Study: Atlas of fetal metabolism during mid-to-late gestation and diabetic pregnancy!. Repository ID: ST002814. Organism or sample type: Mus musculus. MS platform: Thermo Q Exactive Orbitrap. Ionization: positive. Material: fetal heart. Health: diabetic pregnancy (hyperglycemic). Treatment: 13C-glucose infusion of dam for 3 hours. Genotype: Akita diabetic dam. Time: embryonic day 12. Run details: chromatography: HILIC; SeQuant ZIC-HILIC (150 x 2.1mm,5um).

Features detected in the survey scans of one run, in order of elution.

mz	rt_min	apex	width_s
464.2046	3.49	5.5e4	81
220.1029	3.49	3.3e4	47
182.0557	3.49	2.9e4	41
220.1620	3.49	2.6e4	37
175.1073	3.49	2.6e4	76
268.1180	3.49	2.3e4	31
194.1631	3.49	2.1e4	19
235.1170	3.49	2.0e4	73
217.0815	3.49	1.4e4	25
479.1903	3.54	1.6e5	47
246.1136	3.54	4.7e4	53
242.1120	3.54	4.2e4	41
192.1502	3.54	3.8e4	22
255.1439	3.54	3.6e4	44
171.0759	3.54	3.6e4	53
192.1681	3.54	3.4e4	22
169.1218	3.54	2.8e4	80
220.0726	3.54	2.4e4	19
99.0555	3.54	2.3e4	73
268.0534	3.54	1.9e4	28
143.1064	3.54	1.9e4	70
256.1747	3.54	1.6e4	31
372.0763	3.54	1.4e4	16
187.0961	3.54	1.4e4	51
114.0549	3.59	1.4e5	19
196.0633	3.59	6.6e4	50
90.0553	3.59	4.7e4	50
128.0704	3.59	4.3e4	133
136.0668	3.59	3.5e4	28
205.1179	3.59	2.5e4	38
212.0532	3.59	2.1e4	25
164.0825	3.59	2.1e4	28
245.0946	3.59	1.7e4	25
355.1710	3.65	6.6e4	22
220.2026	3.65	6.6e4	25
136.1038	3.65	5.3e4	9
417.3321	3.65	3.9e4	22
328.1378	3.65	3.6e4	47
182.1019	3.65	3.4e4	50
168.0320	3.65	3.4e4	38
256.1477	3.65	3.0e4	41
195.0647	3.65	2.5e4	48
177.0542	3.65	2.4e4	61
189.0866	3.65	2.4e4	47
462.1888	3.65	2.2e4	44
332.1845	3.65	1.9e4	64
183.0412	3.65	1.4e4	12
180.0863	3.65	1.4e4	16
137.0586	3.70	1.3e5	35
200.1640	3.70	8.3e4	19
192.0863	3.70	7.2e4	41
347.1483	3.70	7.0e4	31
246.1328	3.70	3.4e4	189
212.1370	3.70	2.4e4	54
135.0753	3.70	2.2e4	31
151.1114	3.70	1.9e4	64
334.1580	3.70	1.7e4	25
191.1637	3.70	1.4e4	35
143.0700	3.70	1.3e4	12
169.0856	3.70	1.2e4	12
300.1196	3.75	2.4e5	53
114.0551	3.75	2.1e5	38
136.0786	3.75	7.0e4	31
250.1277	3.75	6.2e4	44
322.1013	3.75	4.0e4	47
152.0373	3.75	3.8e4	38
126.0660	3.75	3.0e4	47
228.2680	3.75	2.8e4	50
401.2463	3.75	2.5e4	92
186.0756	3.75	2.3e4	57
209.1028	3.75	2.3e4	31
208.0635	3.75	2.2e4	35
246.1441	3.75	2.1e4	50
395.3364	3.75	1.7e4	16
271.2735	3.80	9.2e4	31
210.1332	3.80	8.2e4	38
115.0866	3.80	5.3e4	13
185.0567	3.80	4.5e4	31
165.1131	3.80	3.4e4	192
293.2576	3.80	2.8e4	16
198.0427	3.80	2.3e4	29
253.2631	3.80	1.9e4	41
156.0651	3.80	1.8e4	47
179.0910	3.80	1.8e4	22
511.2066	3.80	1.7e4	28
253.0923	3.80	1.6e4	35
114.0621	3.80	1.3e4	19
180.0321	3.85	2.3e5	35
325.1529	3.85	4.3e4	35
333.1746	3.85	2.9e4	32
136.0481	3.85	2.6e4	29
154.0495	3.85	1.9e4	77
232.1172	3.85	1.9e4	41
117.0658	3.85	1.7e4	38
158.0961	3.85	1.6e4	48
100.0395	3.85	1.3e4	26
294.1537	3.91	1.1e5	32
237.0862	3.91	1.1e5	19
166.0780	3.91	9.2e4	22
210.0498	3.91	7.0e4	29
